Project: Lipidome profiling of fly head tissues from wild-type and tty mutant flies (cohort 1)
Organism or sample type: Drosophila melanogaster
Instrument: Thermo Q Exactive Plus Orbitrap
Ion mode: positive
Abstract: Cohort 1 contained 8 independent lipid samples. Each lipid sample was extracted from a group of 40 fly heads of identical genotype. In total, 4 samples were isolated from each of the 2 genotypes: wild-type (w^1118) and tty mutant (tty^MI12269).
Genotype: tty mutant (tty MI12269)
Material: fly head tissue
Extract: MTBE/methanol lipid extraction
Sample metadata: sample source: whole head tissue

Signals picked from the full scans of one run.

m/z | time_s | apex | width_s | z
435.315 | 990 | 1.2e5 | 8 | -
760.585 | 990 | 1.2e5 | 3 | -
831.728 | 990 | 1.2e5 | 4 | -
762.661 | 990 | 1.0e5 | 14 | -
879.784 | 990 | 9.6e4 | 3 | -
536.165 | 990 | 6.4e4 | 3 | -
742.683 | 991 | 2.0e5 | 7 | -
800.683 | 991 | 7.2e4 | 4 | -
797.743 | 991 | 3.3e5 | 6 | -
747.723 | 991 | 2.0e5 | 10 | 1
770.715 | 991 | 1.9e5 | 11 | -
780.744 | 991 | 1.1e5 | 8 | -
727.664 | 991 | 9.7e4 | 6 | -
650.005 | 991 | 7.0e4 | 4 | -
638.587 | 992 | 4.2e5 | 7 | 1
621.560 | 992 | 4.0e5 | 7 | -
867.740 | 992 | 2.8e5 | 7 | 1
369.343 | 992 | 1.6e5 | 8 | -
662.587 | 992 | 1.5e5 | 10 | 1
896.854 | 992 | 1.5e5 | 10 | -
610.184 | 992 | 1.5e5 | 33 | -
807.763 | 992 | 1.3e5 | 8 | -
459.423 | 992 | 1.2e5 | 2 | -
714.652 | 992 | 9.2e4 | 8 | -
573.489 | 992 | 6.4e4 | 7 | -
812.657 | 992 | 8.3e4 | 7 | -
833.780 | 993 | 1.4e5 | 16 | -
529.440 | 993 | 1.4e5 | 24 | -
799.678 | 993 | 1.1e5 | 7 | -
650.587 | 993 | 6.9e5 | 9 | 1
806.759 | 993 | 2.6e5 | 9 | -
717.526 | 993 | 1.2e5 | 15 | -
674.717 | 993 | 1.0e5 | 3 | -
924.877 | 993 | 9.3e4 | 3 | -
425.363 | 993 | 7.6e4 | 3 | -
432.332 | 993 | 7.3e4 | 3 | -
633.561 | 994 | 1.9e5 | 7 | 1
515.424 | 994 | 1.3e5 | 36 | -
929.835 | 994 | 1.3e5 | 9 | -
880.794 | 994 | 1.1e5 | 4 | -
909.868 | 994 | 5.8e5 | 8 | -
666.610 | 994 | 1.3e5 | 7 | -
685.203 | 994 | 1.2e5 | 4 | -
881.798 | 994 | 1.1e5 | 9 | -
724.645 | 994 | 1.0e5 | 7 | -
344.157 | 994 | 9.6e4 | 5 | -
750.660 | 994 | 8.3e4 | 4 | -
433.911 | 994 | 6.2e4 | 2 | -
327.008 | 995 | 1.3e5 | 6 | -
318.191 | 995 | 1.2e5 | 11 | -
551.504 | 996 | 3.3e5 | 12 | -
381.343 | 996 | 1.9e5 | 8 | -
849.998 | 996 | 1.3e5 | 9 | -
942.848 | 996 | 1.2e5 | 6 | -
648.579 | 996 | 1.8e5 | 5 | -
538.882 | 996 | 1.1e5 | 23 | -
368.264 | 996 | 9.9e4 | 13 | -
832.776 | 997 | 2.1e5 | 14 | -
400.254 | 997 | 6.9e4 | 19 | -
464.292 | 997 | 1.3e5 | 7 | -
445.278 | 998 | 1.4e5 | 18 | -
564.989 | 998 | 1.1e5 | 18 | -
875.977 | 998 | 1.0e5 | 10 | -
863.811 | 998 | 1.0e5 | 4 | -
647.576 | 998 | 2.9e5 | 10 | -
910.871 | 998 | 2.6e5 | 9 | -
734.812 | 998 | 1.2e5 | 11 | -
832.242 | 998 | 1.1e5 | 12 | -
561.917 | 998 | 1.1e5 | 5 | -
859.791 | 998 | 7.7e4 | 3 | -
384.207 | 998 | 7.4e4 | 6 | -
665.606 | 999 | 3.5e5 | 13 | -
378.323 | 999 | 2.6e5 | 7 | -
473.439 | 999 | 1.7e5 | 8 | -
833.760 | 999 | 1.7e5 | 10 | -
659.576 | 999 | 1.2e5 | 15 | -
552.507 | 999 | 1.9e5 | 12 | -
451.019 | 999 | 1.1e5 | 9 | -
750.661 | 999 | 9.3e4 | 6 | -
759.222 | 999 | 7.8e4 | 23 | -
307.248 | 1000 | 1.2e5 | 11 | -
760.584 | 1000 | 6.0e4 | 5 | -
384.295 | 1000 | 6.0e4 | 4 | -
501.408 | 1000 | 1.0e5 | 26 | -
329.005 | 1000 | 9.1e4 | 7 | -
536.165 | 1000 | 7.3e4 | 4 | -
450.277 | 1000 | 6.9e4 | 6 | -
520.436 | 1001 | 2.8e5 | 129 | -
858.790 | 1001 | 1.7e5 | 9 | -
459.424 | 1001 | 1.1e5 | 3 | -
416.243 | 1001 | 1.0e5 | 24 | -
555.890 | 1001 | 1.1e5 | 3 | -
432.332 | 1001 | 6.8e4 | 3 | -
604.538 | 1002 | 1.7e5 | 12 | -
621.974 | 1002 | 1.7e5 | 47 | -
589.948 | 1002 | 1.2e5 | 15 | -
764.574 | 1002 | 1.1e5 | 26 | -
841.797 | 1002 | 9.6e4 | 10 | -
690.506 | 1002 | 7.1e4 | 4 | -
534.886 | 1002 | 7.1e4 | 12 | -
577.481 | 1002 | 1.1e5 | 9 | -
805.712 | 1003 | 1.2e5 | 16 | -
579.525 | 1003 | 1.2e5 | 12 | -
760.221 | 1003 | 9.8e4 | 7 | -
377.320 | 1003 | 6.2e5 | 17 | -
972.895 | 1003 | 5.1e5 | 10 | -
973.898 | 1003 | 5.0e5 | 7 | -
986.911 | 1003 | 4.0e5 | 11 | 1
603.535 | 1003 | 3.9e5 | 12 | -
907.816 | 1003 | 1.9e5 | 10 | -
758.222 | 1003 | 1.1e5 | 16 | -
684.614 | 1003 | 1.0e5 | 15 | -
685.203 | 1003 | 8.3e4 | 19 | -
597.937 | 1004 | 2.1e5 | 331 | -
915.820 | 1004 | 2.1e5 | 8 | -
868.815 | 1004 | 2.0e5 | 11 | -
758.570 | 1004 | 1.3e5 | 15 | -
535.884 | 1004 | 1.1e5 | 328 | -
608.634 | 1004 | 8.3e4 | 10 | -
561.917 | 1004 | 8.1e4 | 4 | -
339.289 | 1004 | 8.2e4 | 5 | -
909.866 | 1005 | 1.1e5 | 6 | -
840.792 | 1006 | 3.9e5 | 12 | -
914.818 | 1006 | 2.9e5 | 12 | -
365.320 | 1006 | 1.3e5 | 11 | -
906.810 | 1006 | 1.3e5 | 13 | -
591.535 | 1006 | 1.0e5 | 8 | -
531.890 | 1006 | 8.8e4 | 4 | -
897.731 | 1006 | 8.6e4 | 8 | -
599.504 | 1006 | 6.9e4 | 17 | -
523.472 | 1006 | 6.8e4 | 8 | -
504.353 | 1006 | 6.3e4 | 8 | -
635.576 | 1006 | 3.7e5 | 12 | 1
450.333 | 1006 | 1.2e5 | 6 | -
577.492 | 1006 | 1.1e5 | 3 | -
750.661 | 1006 | 6.8e4 | 16 | -
611.185 | 1006 | 6.6e4 | 20 | -
595.942 | 1006 | 6.2e4 | 21 | -
830.723 | 1007 | 7.3e4 | 18 | -
598.939 | 1007 | 6.4e4 | 10 | -
974.911 | 1007 | 3.9e5 | 23 | -
907.773 | 1007 | 1.6e5 | 12 | 1
549.471 | 1007 | 6.0e4 | 7 | -
652.603 | 1008 | 4.0e5 | 16 | 1
492.405 | 1008 | 3.6e5 | 224 | -
650.005 | 1008 | 1.0e5 | 13 | -
516.427 | 1008 | 7.0e4 | 4 | -
833.242 | 1008 | 6.5e4 | 7 | -
728.559 | 1008 | 1.7e5 | 66 | -
887.789 | 1008 | 1.0e5 | 10 | -
899.789 | 1008 | 1.0e5 | 17 | -
363.228 | 1008 | 8.7e4 | 14 | -
689.559 | 1008 | 7.2e4 | 6 | -
928.833 | 1009 | 4.3e5 | 9 | 1
869.757 | 1009 | 3.9e5 | 11 | -
775.754 | 1009 | 2.8e5 | 9 | 1
534.452 | 1009 | 1.5e5 | 11 | -
742.538 | 1009 | 1.4e5 | 46 | -
740.523 | 1009 | 9.8e4 | 8 | -
555.890 | 1009 | 9.8e4 | 4 | -
352.306 | 1009 | 6.5e4 | 9 | -
808.775 | 1010 | 4.4e5 | 9 | -
870.759 | 1010 | 3.5e5 | 12 | 1
782.725 | 1010 | 2.4e5 | 24 | -
521.440 | 1010 | 1.2e5 | 45 | -
792.781 | 1010 | 9.7e4 | 15 | 1
507.424 | 1010 | 9.1e4 | 29 | -
450.277 | 1010 | 7.7e4 | 328 | -
634.650 | 1010 | 7.4e4 | 6 | -
316.321 | 1010 | 6.7e4 | 5 | -
493.408 | 1010 | 1.3e5 | 74 | -
305.252 | 1010 | 6.7e4 | 7 | -
904.869 | 1010 | 5.9e4 | 2 | -
798.746 | 1011 | 1.3e5 | 21 | -
895.772 | 1011 | 1.3e5 | 11 | 1
398.386 | 1011 | 7.4e4 | 14 | -
727.665 | 1011 | 7.4e4 | 11 | -
809.779 | 1011 | 2.4e5 | 9 | -
799.679 | 1011 | 1.6e5 | 33 | -
719.542 | 1011 | 1.0e5 | 17 | -
547.472 | 1011 | 8.4e4 | 15 | -
788.544 | 1012 | 8.5e4 | 5 | -
435.315 | 1012 | 6.6e4 | 326 | -
537.525 | 1012 | 6.0e4 | 6 | -
397.383 | 1012 | 1.9e5 | 12 | -
716.523 | 1012 | 1.8e5 | 39 | 1
753.680 | 1012 | 1.1e5 | 20 | -
366.264 | 1012 | 8.9e4 | 36 | -
563.540 | 1012 | 8.7e4 | 12 | -
431.262 | 1013 | 1.3e5 | 100 | -
309.203 | 1013 | 5.8e4 | 6 | -
817.764 | 1013 | 5.8e4 | 7 | -
827.711 | 1013 | 2.9e5 | 54 | -
703.752 | 1013 | 9.5e4 | 9 | -
776.859 | 1013 | 8.6e4 | 15 | -
842.727 | 1013 | 5.8e4 | 25 | -
825.695 | 1014 | 2.2e5 | 52 | -
943.852 | 1014 | 9.9e4 | 7 | -
826.767 | 1014 | 7.9e4 | 5 | -
918.884 | 1014 | 6.1e4 | 15 | -
917.836 | 1014 | 5.2e5 | 17 | -
561.917 | 1014 | 6.7e4 | 21 | -
711.633 | 1014 | 6.2e4 | 20 | -
702.749 | 1015 | 1.8e5 | 9 | -
924.887 | 1015 | 6.5e4 | 3 | -
724.645 | 1015 | 6.5e4 | 19 | -
378.358 | 1015 | 6.0e4 | 9 | -
732.589 | 1015 | 5.9e4 | 5 | -
671.574 | 1015 | 5.1e5 | 10 | 1
395.367 | 1015 | 3.2e5 | 13 | 1
830.802 | 1015 | 1.5e5 | 16 | -
530.443 | 1015 | 6.0e4 | 11 | -
364.233 | 1016 | 2.1e5 | 329 | 1
810.754 | 1016 | 2.1e5 | 5 | -
800.682 | 1016 | 1.1e5 | 13 | -
760.585 | 1016 | 8.7e4 | 11 | -
852.713 | 1016 | 8.4e4 | 8 | -
444.405 | 1016 | 6.2e4 | 48 | -
663.598 | 1016 | 2.1e5 | 6 | -
729.562 | 1017 | 8.2e4 | 15 | -
695.653 | 1017 | 7.2e4 | 13 | -
732.554 | 1017 | 7.0e4 | 17 | -
908.828 | 1017 | 6.8e4 | 13 | -
762.843 | 1017 | 6.8e4 | 12 | -
760.220 | 1017 | 6.7e4 | 20 | -
516.427 | 1017 | 5.8e4 | 13 | -
478.389 | 1017 | 2.8e5 | 327 | -
579.535 | 1017 | 8.5e4 | 8 | -
356.280 | 1017 | 7.2e4 | 195 | -
399.347 | 1017 | 7.2e4 | 6 | -
324.274 | 1017 | 6.4e4 | 21 | -
354.285 | 1017 | 5.9e4 | 42 | -
430.259 | 1018 | 4.3e5 | 205 | -
690.619 | 1018 | 1.0e5 | 10 | -
777.862 | 1018 | 8.6e4 | 13 | -
762.661 | 1018 | 8.5e4 | 11 | 1
883.773 | 1018 | 6.7e5 | 12 | -
458.421 | 1018 | 3.0e5 | 217 | -
685.580 | 1018 | 6.9e4 | 5 | -
899.746 | 1018 | 6.7e4 | 9 | -
309.258 | 1019 | 4.0e5 | 11 | -
942.849 | 1019 | 9.3e4 | 15 | -
690.507 | 1019 | 7.1e4 | 16 | -
884.776 | 1020 | 4.3e5 | 11 | 1
988.927 | 1020 | 3.3e5 | 10 | -
706.650 | 1020 | 3.2e5 | 10 | 1
886.822 | 1020 | 3.0e5 | 13 | 1
975.915 | 1020 | 2.9e5 | 9 | -
402.228 | 1020 | 9.8e4 | 16 | -
495.441 | 1020 | 7.8e4 | 8 | -
531.890 | 1020 | 6.5e4 | 26 | -
910.791 | 1021 | 1.4e5 | 12 | 1
605.551 | 1021 | 1.1e5 | 10 | -
310.261 | 1021 | 9.7e4 | 11 | -
797.664 | 1021 | 8.9e4 | 2 | -
577.498 | 1021 | 6.8e4 | 4 | 1
797.744 | 1021 | 2.2e5 | 18 | -
989.930 | 1022 | 2.1e5 | 11 | 1
692.634 | 1022 | 1.9e5 | 17 | 1
685.204 | 1022 | 6.2e4 | 4 | -
537.879 | 1022 | 4.2e5 | 393 | -
506.421 | 1022 | 2.2e5 | 325 | -
810.754 | 1023 | 1.2e5 | 5 | -
833.242 | 1024 | 7.2e4 | 12 | -
977.931 | 1024 | 1.8e5 | 9 | -
909.788 | 1025 | 2.1e5 | 13 | -
868.824 | 1025 | 1.7e5 | 9 | -
654.619 | 1025 | 1.7e5 | 10 | 1
306.264 | 1025 | 6.2e4 | 23 | -
479.393 | 1025 | 9.4e4 | 25 | -
976.927 | 1026 | 2.3e5 | 11 | -
311.273 | 1026 | 1.9e5 | 11 | -
384.370 | 1026 | 2.9e5 | 12 | -
636.666 | 1026 | 6.4e4 | 12 | -
828.714 | 1027 | 1.8e5 | 56 | 1
687.596 | 1027 | 1.2e5 | 10 | -
956.864 | 1027 | 2.4e5 | 11 | 1
325.289 | 1027 | 8.1e4 | 13 | -
897.788 | 1028 | 1.8e5 | 10 | -
880.745 | 1028 | 9.4e4 | 13 | -
403.233 | 1028 | 8.6e4 | 322 | -
746.570 | 1028 | 8.5e4 | 4 | -
788.544 | 1028 | 6.8e4 | 14 | 1
771.648 | 1028 | 6.2e4 | 11 | -
312.277 | 1028 | 6.2e4 | 13 | -
896.846 | 1028 | 6.0e4 | 10 | -
327.078 | 1028 | 5.8e4 | 11 | -
329.005 | 1029 | 1.3e5 | 325 | -
343.154 | 1029 | 4.1e5 | 323 | -
837.809 | 1029 | 3.7e5 | 9 | 1
388.342 | 1029 | 1.5e5 | 302 | -
839.790 | 1029 | 8.0e4 | 4 | -
823.680 | 1029 | 6.0e4 | 9 | -
856.745 | 1030 | 1.4e5 | 46 | -
708.666 | 1031 | 2.2e5 | 10 | 1
669.638 | 1031 | 1.2e5 | 11 | 1
393.297 | 1031 | 6.4e4 | 12 | -
836.806 | 1032 | 5.1e5 | 11 | -
853.726 | 1032 | 3.5e5 | 53 | -
864.829 | 1032 | 2.2e5 | 9 | -
879.741 | 1032 | 1.3e5 | 27 | -
409.383 | 1032 | 1.3e5 | 11 | 1
841.726 | 1032 | 6.7e4 | 13 | -
867.778 | 1033 | 8.8e4 | 7 | 1
591.571 | 1033 | 6.0e4 | 15 | -
855.742 | 1033 | 2.9e5 | 40 | -
668.635 | 1033 | 2.5e5 | 10 | -
839.787 | 1033 | 7.9e4 | 8 | -
854.729 | 1034 | 2.1e5 | 57 | -
818.905 | 1034 | 9.0e4 | 14 | -
501.375 | 1034 | 8.2e4 | 51 | -
965.931 | 1035 | 5.8e4 | 9 | -
679.691 | 1035 | 7.9e4 | 7 | -
826.698 | 1036 | 1.4e5 | 38 | -
371.367 | 1036 | 1.3e5 | 11 | 1
893.794 | 1036 | 6.7e4 | 5 | -
944.864 | 1037 | 3.1e5 | 13 | -
313.289 | 1037 | 1.6e5 | 19 | -
327.008 | 1037 | 1.5e5 | 313 | -
819.909 | 1037 | 7.2e4 | 12 | -
565.556 | 1037 | 6.6e4 | 11 | -
714.507 | 1037 | 6.6e4 | 5 | -
352.306 | 1037 | 6.4e4 | 8 | -
650.681 | 1037 | 6.6e4 | 10 | -
301.289 | 1037 | 6.5e4 | 15 | -
361.184 | 1038 | 6.4e4 | 300 | -
312.253 | 1038 | 5.9e4 | 27 | -
1026.996 | 1038 | 3.0e5 | 8 | 1
658.651 | 1038 | 1.7e5 | 11 | -
673.666 | 1038 | 6.8e4 | 11 | -
696.607 | 1038 | 6.0e4 | 12 | -
990.943 | 1039 | 2.0e5 | 9 | 1
978.934 | 1039 | 5.8e4 | 14 | -
304.248 | 1040 | 2.1e5 | 316 | -
796.738 | 1040 | 1.9e5 | 4 | -
696.656 | 1040 | 1.5e5 | 12 | 1
689.694 | 1040 | 1.3e5 | 12 | -
386.378 | 1040 | 1.1e5 | 10 | -
659.655 | 1040 | 1.0e5 | 10 | -
699.605 | 1040 | 7.5e4 | 12 | -
687.678 | 1040 | 7.4e4 | 12 | -
857.747 | 1040 | 6.2e4 | 6 | -
909.858 | 1041 | 2.7e5 | 10 | 1
977.930 | 1041 | 1.4e5 | 10 | -
915.857 | 1041 | 7.8e4 | 10 | 1
1002.942 | 1041 | 7.3e4 | 13 | 1
380.280 | 1041 | 7.2e4 | 46 | -
911.804 | 1042 | 2.3e5 | 12 | 1
332.149 | 1042 | 1.5e5 | 324 | 1
397.374 | 1042 | 8.7e4 | 10 | -
832.241 | 1042 | 7.8e4 | 65 | -
382.316 | 1042 | 6.3e4 | 26 | -
1016.958 | 1042 | 7.9e4 | 12 | 1
993.899 | 1042 | 6.2e4 | 13 | 1
369.125 | 1042 | 5.8e4 | 11 | -
914.853 | 1044 | 1.1e5 | 12 | -
825.773 | 1044 | 1.2e5 | 8 | -
937.819 | 1045 | 1.6e5 | 11 | -
707.653 | 1045 | 6.4e4 | 10 | -
706.650 | 1045 | 7.2e4 | 11 | -
376.342 | 1046 | 6.9e4 | 289 | -
938.823 | 1047 | 7.7e4 | 10 | -
344.157 | 1047 | 1.1e5 | 291 | -
810.755 | 1047 | 5.9e4 | 7 | -
985.899 | 1048 | 1.5e5 | 13 | -
984.896 | 1051 | 2.0e5 | 12 | -
687.605 | 1051 | 4.3e5 | 10 | 1
665.623 | 1052 | 5.7e5 | 10 | 1
434.883 | 1052 | 1.1e5 | 293 | -
710.682 | 1052 | 1.1e5 | 12 | -
315.123 | 1054 | 1.9e5 | 318 | 1
865.840 | 1054 | 2.0e5 | 11 | 1
711.684 | 1054 | 6.5e4 | 11 | -
883.772 | 1055 | 6.6e4 | 5 | -
392.288 | 1055 | 2.2e5 | 313 | -
708.666 | 1055 | 6.0e4 | 20 | -
683.574 | 1055 | 5.8e4 | 37 | -
864.837 | 1056 | 3.0e5 | 11 | -
432.332 | 1056 | 9.6e4 | 317 | -
883.773 | 1056 | 6.5e4 | 11 | -
946.880 | 1056 | 5.4e5 | 14 | 1
420.319 | 1056 | 1.8e5 | 317 | -
890.853 | 1057 | 4.8e5 | 11 | -
1127.062 | 1057 | 3.4e5 | 11 | 1
460.363 | 1058 | 1.4e5 | 311 | -
891.857 | 1058 | 3.0e5 | 11 | -
432.886 | 1060 | 2.3e5 | 304 | -
702.624 | 1060 | 2.1e5 | 11 | 1
972.896 | 1060 | 1.2e5 | 16 | -
892.861 | 1060 | 9.4e4 | 11 | -
909.868 | 1060 | 1.6e5 | 11 | 1
724.697 | 1061 | 1.7e5 | 10 | 1
701.621 | 1061 | 4.4e5 | 11 | -
372.319 | 1061 | 2.0e5 | 316 | 1
860.952 | 1062 | 7.3e4 | 22 | 1
916.870 | 1063 | 1.9e5 | 10 | -
973.899 | 1063 | 1.1e5 | 13 | -
448.349 | 1063 | 6.7e4 | 301 | -
917.873 | 1065 | 1.2e5 | 11 | -
937.889 | 1065 | 7.5e4 | 12 | -
